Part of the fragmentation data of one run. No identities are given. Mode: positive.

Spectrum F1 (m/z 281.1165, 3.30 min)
79.054 19
84.080 74
93.070 33
101.060 30
107.049 862
120.081 44
133.032 25
133.065 270
145.065 154
153.807 21
161.060 218
187.076 247
198.044 31
227.105 23
237.090 22
239.106 78
253.124 21
263.106 313
281.113 999

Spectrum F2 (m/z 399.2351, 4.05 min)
55.054 16
67.054 22
70.065 27
71.086 28
72.081 18
83.049 21
83.085 23
84.080 29
93.069 42
101.059 44
111.043 28
124.075 23
129.054 40
132.076 23
133.100 23
181.861 21
237.223 24
243.777 19
399.231 999

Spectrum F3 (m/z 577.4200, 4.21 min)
70.065 72
71.912 75
72.081 107
86.096 107
100.075 114
112.076 110
122.027 157
140.068 103
187.107 78
211.150 65
257.160 68
394.310 90
412.319 230
448.344 161
515.329 72
517.399 242
559.421 79
577.420 999

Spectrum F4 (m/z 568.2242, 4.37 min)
69.909 50
89.085 50
123.907 53
137.059 57
140.068 79
253.277 55
367.386 56
393.211 301
411.220 701
429.229 522
430.233 62
447.243 471
487.303 87
509.191 63
527.198 999
545.206 267

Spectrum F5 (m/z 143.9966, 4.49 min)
56.965 79
61.008 10
62.929 13
70.013 169
79.018 999
80.016 12
81.014 13
84.960 108
88.023 435
97.028 14
102.970 23
120.024 10
121.966 97
122.019 78

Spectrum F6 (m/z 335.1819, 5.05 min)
80.933 35
93.070 43
99.080 46
127.075 45
203.050 36
209.130 30
213.809 32
335.183 999

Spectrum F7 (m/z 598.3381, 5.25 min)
59.050 36
146.060 30
162.055 999
163.058 37
190.050 417
191.054 23
208.061 776
209.064 43
355.264 29

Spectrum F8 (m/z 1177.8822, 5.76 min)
81.070 13
95.086 11
107.086 11
135.117 24
147.117 11
149.132 24
161.133 15
175.149 23
195.138 36
201.163 11
203.179 13
215.180 42
221.154 15
229.195 25
243.210 34
321.258 34
339.268 110
357.279 999
358.282 101
375.289 67

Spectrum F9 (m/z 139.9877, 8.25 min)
56.965 52
57.935 120
58.066 15
72.937 28
74.097 681
85.076 39
98.071 17
98.096 13
98.961 77
98.984 31
112.087 45
113.964 47
114.089 73
116.972 999
117.980 17
121.040 51
131.974 15
139.988 104

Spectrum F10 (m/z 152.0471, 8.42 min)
58.066 13
59.073 20
73.029 13
78.999 71
79.997 13
87.004 84
88.004 999
89.002 201
97.009 525
98.007 114
100.014 166
106.015 28
109.019 29
110.071 13
111.020 262
112.018 65
113.964 31
115.964 204
116.972 25
117.959 44
124.086 12
131.974 13
133.975 123
135.970 23
138.980 99
140.975 15
152.047 57

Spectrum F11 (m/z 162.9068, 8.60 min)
90.977 176
105.033 999
113.964 209
116.070 208

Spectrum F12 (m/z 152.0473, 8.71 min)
58.066 37
59.073 64
69.994 11
73.029 42
78.999 62
87.004 90
88.004 999
89.002 201
97.010 502
98.007 100
100.014 145
106.015 37
109.019 27
110.071 32
111.020 222
112.018 34
113.964 31
115.964 181
116.972 23
117.959 47
120.025 11
124.087 12
131.975 10
133.975 127
134.071 12
135.970 27
138.980 112
140.975 19
152.047 204

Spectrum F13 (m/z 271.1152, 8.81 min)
90.977 35
127.058 34
135.003 65
184.889 569
185.889 68
188.019 35
192.870 33
213.114 38
217.229 42
271.115 999

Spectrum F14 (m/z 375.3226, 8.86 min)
80.948 128
90.977 432
375.324 999

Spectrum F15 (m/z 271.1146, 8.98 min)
55.039 20
60.944 18
90.977 27
101.033 25
124.087 32
135.003 141
184.889 573
185.890 62
186.887 31
225.110 40
230.141 100
236.907 27
271.115 999

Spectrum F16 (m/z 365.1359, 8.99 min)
57.070 40
62.982 42
68.014 32
73.029 50
80.948 41
89.060 57
90.977 157
149.024 36
182.894 39
184.889 999
347.228 45
365.135 407

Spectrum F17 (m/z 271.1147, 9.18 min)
124.088 32
135.003 202
148.088 36
157.195 29
162.998 70
184.889 473
185.889 55
231.966 37
258.899 36
271.115 999

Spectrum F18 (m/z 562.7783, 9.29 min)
55.913 36
90.977 999
158.964 542
226.952 216
340.414 50
481.678 61

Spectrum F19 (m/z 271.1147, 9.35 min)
90.977 53
135.003 287
162.998 134
166.970 37
184.889 358
191.974 35
225.110 52
230.138 42
271.115 999

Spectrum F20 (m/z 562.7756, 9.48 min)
69.962 33
90.977 999
158.964 613
226.951 203
306.116 46
371.366 42

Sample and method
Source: Mus musculus
MS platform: Q Exactive
Preparation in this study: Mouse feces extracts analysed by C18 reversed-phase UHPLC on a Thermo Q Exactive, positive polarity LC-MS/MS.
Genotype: wild type
Material: feces
Medium: normal chow diet
Project: SEED - Fpr1
